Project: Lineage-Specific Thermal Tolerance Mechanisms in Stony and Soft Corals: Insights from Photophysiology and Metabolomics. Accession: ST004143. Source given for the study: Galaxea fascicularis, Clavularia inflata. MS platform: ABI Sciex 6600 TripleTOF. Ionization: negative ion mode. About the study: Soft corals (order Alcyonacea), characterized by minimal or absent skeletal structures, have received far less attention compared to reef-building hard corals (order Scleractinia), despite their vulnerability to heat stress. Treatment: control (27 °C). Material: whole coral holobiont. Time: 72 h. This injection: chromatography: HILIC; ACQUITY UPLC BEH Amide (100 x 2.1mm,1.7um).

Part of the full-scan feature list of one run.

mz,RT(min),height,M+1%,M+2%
1015.564,2.62,2.4e6,-,-
194.956,2.62,1.3e6,-,-
252.099,2.62,1.2e6,-,-
364.079,2.62,1.1e6,-,-
220.023,2.62,1.1e6,-,-
161.036,2.62,9.8e5,-,-
583.316,2.62,9.3e5,-,-
902.613,2.62,7.0e5,-,-
1019.549,2.63,1.3e7,63,70
230.026,2.63,8.8e6,-,-
457.113,2.63,7.7e6,19,29
192.959,2.63,4.2e6,-,-
176.981,2.63,3.6e6,-,-
110.169,2.63,2.5e6,-,-
178.978,2.63,1.9e6,-,-
828.576,2.63,1.2e6,-,-
116.972,2.63,6.6e5,-,-
96.970,2.63,6.6e5,-,-
138.020,2.63,6.5e5,-,-
1005.534,2.64,9.0e6,57,55
709.302,2.64,3.6e6,-,-
878.569,2.64,1.5e6,-,-
165.989,2.64,1.3e6,-,-
263.031,2.64,1.3e6,-,-
110.394,2.65,6.4e6,-,-
110.170,2.65,5.8e6,16,-
110.281,2.65,3.7e6,-,-
521.289,2.65,2.9e6,-,-
1051.485,2.65,2.4e6,69,80
107.502,2.65,2.1e6,-,-
733.321,2.65,2.0e6,41,-
1049.475,2.65,1.3e6,-,-
448.284,2.65,1.3e6,-,-
635.220,2.65,1.1e6,-,-
159.966,2.65,1.1e6,-,-
832.582,2.65,8.1e5,-,-
151.999,2.65,7.6e5,-,-
110.505,2.66,4.7e6,-,-
367.115,2.66,4.1e6,29,-
215.033,2.66,2.9e6,-,-
227.033,2.66,2.0e6,-,-
110.616,2.66,1.6e6,-,-
226.037,2.66,1.3e6,-,-
208.020,2.66,1.0e6,-,-
340.898,2.66,9.8e5,-,-
365.197,2.66,8.7e5,-,-
689.335,2.66,7.7e5,-,-
979.519,2.67,1.2e7,69,67
94.925,2.67,9.3e6,-,-
707.307,2.67,9.2e6,-,-
107.279,2.67,5.2e6,20,-
575.227,2.67,4.5e6,-,-
549.227,2.67,4.1e6,35,-
243.099,2.67,2.7e6,-,-
687.337,2.67,2.5e6,-,-
384.070,2.67,2.4e6,-,-
568.397,2.67,2.4e6,-,-
270.110,2.67,2.2e6,-,-
238.012,2.67,1.4e6,-,-
132.900,2.67,1.2e6,-,-
342.119,2.67,1.2e6,-,-
681.290,2.67,1.2e6,-,-
629.211,2.67,1.2e6,-,-
593.238,2.67,1.1e6,-,-
103.030,2.67,1.1e6,-,-
349.202,2.67,9.1e5,-,-
613.244,2.68,1.2e7,26,43
222.018,2.68,7.3e6,-,-
107.614,2.68,4.8e6,-,-
649.207,2.68,3.2e6,-,-
107.391,2.68,3.2e6,-,-
651.205,2.68,3.0e6,47,-
706.292,2.68,2.8e6,-,-
665.184,2.68,2.7e6,-,-
353.099,2.68,2.4e6,-,-
176.035,2.68,1.9e6,-,-
577.269,2.68,1.4e6,-,-
300.066,2.68,1.4e6,-,-
137.892,2.68,1.2e6,-,-
159.068,2.68,1.1e6,-,-
173.058,2.68,1.0e6,-,-
1025.468,2.68,1.0e6,-,-
759.337,2.68,1.0e6,-,-
440.338,2.68,1.0e6,-,-
107.503,2.69,7.6e6,24,-
525.090,2.69,6.2e6,40,83
553.269,2.69,3.5e6,34,-
107.727,2.69,2.6e6,-,-
243.992,2.69,1.9e6,-,-
657.140,2.69,1.5e6,-,-
577.243,2.69,1.5e6,-,-
710.307,2.69,1.3e6,-,-
107.836,2.69,1.3e6,-,-
299.010,2.69,1.3e6,-,-
152.047,2.69,1.2e6,-,-
107.725,2.69,1.2e6,-,-
188.057,2.69,1.0e6,-,-
261.036,2.69,9.9e5,-,-
963.488,2.69,8.5e5,-,-
294.910,2.69,7.7e5,-,-
400.144,2.69,6.8e5,-,-
297.013,2.70,4.9e6,-,-
708.311,2.70,4.2e6,-,-
1009.526,2.70,2.5e6,43,-
71.463,2.70,2.4e6,-,-
134.047,2.70,2.2e6,-,-
953.506,2.70,1.4e6,59,94
71.574,2.70,1.2e6,-,-
218.031,2.70,1.1e6,-,-
515.301,2.70,8.3e5,-,-
464.306,2.70,6.5e5,-,-
481.258,2.71,1.1e7,19,-
705.290,2.71,7.0e6,-,-
951.577,2.71,6.6e6,44,42
96.922,2.71,4.0e6,-,-
228.028,2.71,2.7e6,-,-
830.585,2.71,1.6e6,58,-
153.869,2.71,1.3e6,-,-
549.453,2.71,1.1e6,-,-
182.930,2.71,9.6e5,-,-
155.911,2.73,6.0e6,-,-
148.864,2.73,5.3e6,-,-
497.325,2.73,5.2e6,27,-
941.503,2.73,4.5e6,50,-
627.285,2.73,2.9e6,-,-
439.138,2.73,2.0e6,-,-
206.023,2.73,1.8e6,-,-
551.468,2.73,1.3e6,-,-
311.296,2.73,9.7e5,-,-
262.784,2.73,7.7e5,-,-
181.000,2.73,6.7e5,-,-
157.908,2.74,4.8e6,12,30
925.564,2.74,3.1e6,59,43
1007.514,2.74,1.8e6,-,-
110.899,2.74,1.4e6,-,-
919.519,2.74,1.4e6,44,-
155.046,2.74,8.6e5,-,-
537.452,2.74,8.1e5,-,-
85.001,2.74,6.5e5,-,-
486.250,2.75,5.1e6,-,-
124.991,2.75,4.2e6,-,-
923.550,2.75,3.6e6,46,-
483.309,2.75,2.5e6,-,-
921.534,2.75,2.1e6,49,-
983.511,2.75,1.4e6,52,-
574.181,2.75,1.4e6,-,-
204.825,2.75,9.3e5,-,-
170.024,2.75,6.6e5,-,-
246.021,2.76,1.2e7,7,38
150.861,2.76,9.2e5,-,-
265.058,2.76,7.1e5,-,-
523.437,2.76,6.6e5,-,-
469.294,2.77,4.7e6,-,-
1025.522,2.77,2.5e6,59,46
108.902,2.77,2.1e6,-,-
1023.510,2.77,1.9e6,64,-
340.115,2.77,1.3e6,-,-
981.497,2.77,9.6e5,51,-
445.148,2.77,8.9e5,-,-
212.111,2.77,8.8e5,-,-
897.535,2.77,7.8e5,-,-
505.300,2.77,7.5e5,-,-
327.218,2.77,6.9e5,-,-
91.030,2.78,8.0e6,-,-
710.454,2.78,1.1e6,-,-
363.983,2.78,8.0e5,-,-
200.057,2.78,7.3e5,-,-
199.805,2.79,1.2e6,-,-
630.415,2.79,6.4e5,-,-
243.062,2.80,9.6e6,11,-
466.148,2.80,1.1e6,-,-
1008.517,2.80,1.1e6,-,-
997.491,2.80,9.3e5,73,-
982.010,2.80,7.0e5,70,-
417.152,2.81,4.7e6,-,-
511.075,2.81,2.5e6,-,-
371.110,2.81,2.4e6,-,-
613.230,2.81,2.4e6,-,-
513.072,2.81,1.7e6,-,-
999.507,2.81,1.7e6,56,69
221.104,2.81,1.3e6,-,-
560.166,2.81,1.1e6,-,-
1011.528,2.81,1.1e6,60,-
257.078,2.81,8.6e5,-,-
303.233,2.81,8.1e5,-,-
615.228,2.82,1.3e6,-,-
651.206,2.82,7.9e5,-,-
283.264,2.84,1.0e6,-,-
553.269,2.84,7.4e5,-,-
647.526,2.84,7.3e5,-,-
384.888,2.84,6.8e5,-,-
405.278,2.86,4.3e6,-,-
673.171,2.86,1.6e6,-,-
391.262,2.86,1.0e6,-,-
194.046,2.87,2.9e6,-,-
270.110,2.87,1.7e6,-,-
716.178,2.87,1.1e6,59,65
281.162,2.87,1.0e6,-,-
670.423,2.87,7.0e5,-,-
702.348,2.87,6.5e5,-,-
186.041,2.88,1.0e7,8,-
75.009,2.88,7.6e6,-,-
527.254,2.88,4.6e6,-,-
589.363,2.88,1.9e6,-,-
403.262,2.88,1.5e6,-,-
255.233,2.88,1.4e6,-,-
249.028,2.88,9.7e5,-,-
243.099,2.88,9.5e5,-,-
369.228,2.88,9.1e5,-,-
233.034,2.88,7.2e5,-,-
177.041,2.89,1.2e7,8,-
678.415,2.89,1.1e7,45,41
628.422,2.89,7.3e6,45,-
171.008,2.89,5.6e6,-,-
84.009,2.89,4.3e6,-,-
658.172,2.89,4.3e6,67,64
204.051,2.89,4.2e6,-,-
213.017,2.89,3.6e6,-,-
409.311,2.89,3.0e6,-,-
136.028,2.89,2.5e6,-,-
453.334,2.89,1.8e6,-,-
722.318,2.89,1.8e6,-,-
173.005,2.89,1.7e6,-,-
219.081,2.89,1.5e6,-,-
215.014,2.89,1.4e6,-,-
406.281,2.89,1.1e6,-,-
228.954,2.89,1.0e6,-,-
515.302,2.89,1.0e6,-,-
720.302,2.89,9.5e5,-,-
521.147,2.89,9.1e5,-,-
838.506,2.89,8.4e5,-,-
301.104,2.89,7.5e5,-,-
230.951,2.89,7.2e5,-,-
171.832,2.89,6.7e5,-,-
360.039,2.90,3.4e6,-,-
980.680,2.90,8.3e5,-,-
182.938,2.90,6.8e5,-,-
724.314,2.90,6.4e5,-,-
89.015,2.92,4.1e6,-,-
193.979,2.92,2.2e6,-,-
89.970,2.92,1.5e6,-,-
542.226,2.92,1.0e6,-,-
1052.016,2.92,9.4e5,-,-
329.483,2.92,8.6e5,-,-
544.223,2.92,8.5e5,-,-
839.003,2.92,8.3e5,-,-
943.016,2.92,6.5e5,-,-
253.029,2.94,4.4e6,-,-
297.019,2.94,7.5e5,-,-
978.683,2.94,6.7e5,-,-
173.009,2.95,3.9e6,-,-
345.130,2.95,3.0e6,-,-
115.004,2.95,1.3e6,-,-
945.511,2.95,9.0e5,-,-
837.007,2.95,8.2e5,-,-
229.083,2.95,7.2e5,-,-
129.019,2.96,1.2e7,5,-
91.030,2.96,7.3e6,-,-
85.029,2.96,3.0e6,-,-
424.931,2.96,2.4e6,-,-
376.945,2.96,2.0e6,-,-
378.943,2.96,2.0e6,-,-
147.030,2.96,9.1e5,-,-
389.210,2.97,2.3e6,-,-
309.207,2.97,1.4e6,-,-
359.146,2.97,8.8e5,-,-
391.207,2.97,8.3e5,-,-
462.990,2.97,8.0e5,-,-
838.673,2.97,8.0e5,-,-
74.940,2.97,7.3e5,-,-
328.484,2.97,7.0e5,-,-
659.158,2.98,2.2e6,-,-
87.973,2.98,1.8e6,-,-
661.154,2.98,1.4e6,-,-
144.970,2.98,1.2e6,-,-
695.335,2.98,1.0e6,-,-
836.010,2.98,8.3e5,-,-
365.197,2.98,7.0e5,-,-
356.983,2.98,6.9e5,-,-
657.140,2.99,1.3e6,57,-
694.668,2.99,8.0e5,-,-
375.141,2.99,7.0e5,-,-
283.243,3.00,2.2e6,-,-
165.031,3.00,2.1e6,-,-
654.295,3.00,2.0e6,43,86
508.378,3.00,1.9e6,-,-
603.366,3.00,1.5e6,-,-
558.371,3.00,1.1e6,-,-
390.050,3.00,1.0e6,-,-
632.313,3.00,1.0e6,-,-
640.267,3.00,9.6e5,-,-
217.030,3.00,9.4e5,-,-
946.010,3.00,8.3e5,-,-
725.316,3.00,7.6e5,-,-
783.007,3.00,7.2e5,-,-
836.676,3.00,7.1e5,-,-
501.286,3.01,1.0e7,33,-
602.302,3.01,4.4e6,28,43
552.310,3.01,4.2e6,29,-
132.868,3.01,3.3e6,-,-
620.381,3.01,3.1e6,46,-
138.020,3.01,2.9e6,-,-
465.299,3.01,2.5e6,33,-
708.234,3.01,1.5e6,32,33
706.237,3.01,1.5e6,-,-
692.258,3.01,1.4e6,-,-
302.066,3.01,1.3e6,-,-
838.007,3.01,1.3e6,-,-
656.246,3.01,1.2e6,-,-
287.054,3.01,1.1e6,-,-
690.259,3.01,1.0e6,-,-
231.028,3.01,8.9e5,-,-
198.954,3.01,8.3e5,-,-
981.344,3.01,7.1e5,-,-
1079.017,3.01,6.5e5,-,-
694.255,3.01,6.5e5,-,-
196.062,3.02,1.8e6,-,-
577.302,3.02,8.1e5,-,-
942.516,3.02,8.0e5,-,-
219.081,3.02,7.4e5,-,-
658.242,3.02,7.1e5,-,-
506.362,3.02,6.8e5,-,-
214.073,3.02,6.4e5,-,-
70.946,3.03,3.7e6,-,-
195.976,3.03,3.1e6,-,-
360.095,3.03,1.4e6,-,-
840.004,3.03,1.0e6,-,-
1050.019,3.03,9.5e5,-,-
174.041,3.05,1.3e7,8,-
142.973,3.05,3.3e6,-,-
72.943,3.05,2.8e6,-,-
153.032,3.05,1.7e6,-,-
130.051,3.05,1.3e6,-,-
246.955,3.05,1.3e6,-,-
283.040,3.05,1.3e6,-,-
944.012,3.05,9.9e5,-,-
502.375,3.05,9.1e5,-,-
330.482,3.05,7.7e5,-,-
837.341,3.05,7.3e5,-,-
486.250,3.06,1.2e7,33,-
197.808,3.06,5.5e6,-,-
195.811,3.06,4.8e6,-,-
212.057,3.06,4.5e6,-,-
209.057,3.06,4.2e6,-,-
140.976,3.06,3.5e6,-,-
528.261,3.06,3.4e6,-,-
120.009,3.06,3.4e6,-,-
308.089,3.06,3.1e6,-,-
199.805,3.06,3.1e6,-,-
303.233,3.06,2.8e6,-,-
166.015,3.06,2.7e6,-,-
134.865,3.06,2.4e6,-,-
691.301,3.06,2.3e6,-,-
238.036,3.06,2.0e6,-,-
166.051,3.06,1.9e6,-,-
470.255,3.06,1.9e6,-,-
284.078,3.06,1.8e6,-,-
435.118,3.06,1.5e6,-,-
412.249,3.06,1.4e6,-,-
191.046,3.06,1.4e6,-,-
428.245,3.06,1.4e6,-,-
449.133,3.06,1.4e6,-,-
224.057,3.06,1.3e6,-,-
816.348,3.06,1.2e6,-,-
686.286,3.06,1.0e6,-,-
498.991,3.06,9.7e5,-,-
162.839,3.06,9.3e5,-,-
785.002,3.06,9.0e5,-,-
693.296,3.06,9.0e5,-,-
160.842,3.06,8.7e5,-,-
252.051,3.06,8.1e5,-,-
803.451,3.06,7.5e5,-,-
279.099,3.06,7.0e5,-,-
198.041,3.07,8.2e5,-,-
75.009,3.08,1.3e7,-,-
112.999,3.08,8.1e6,-,-
331.115,3.08,3.4e6,-,-
253.029,3.08,3.3e6,-,-
128.010,3.08,2.9e6,-,-
251.079,3.08,2.4e6,-,-
197.973,3.08,1.4e6,-,-
837.507,3.08,1.2e6,-,-
946.510,3.08,7.0e5,113,-
551.244,3.09,6.1e6,33,-
346.024,3.09,2.0e6,-,-
115.040,3.09,1.3e6,-,-
136.863,3.09,9.8e5,-,-
980.014,3.09,6.6e5,-,-
101.024,3.10,1.2e7,-,-
232.971,3.10,1.2e7,16,52
558.238,3.10,5.9e6,34,79
112.015,3.10,4.9e6,-,-
88.004,3.10,4.5e6,-,-
574.215,3.10,3.9e6,-,-
179.032,3.10,3.7e6,-,-
522.274,3.10,3.3e6,-,-
576.212,3.10,2.5e6,-,-
127.015,3.10,2.2e6,-,-
483.310,3.10,2.1e6,32,-
145.014,3.10,1.4e6,-,-
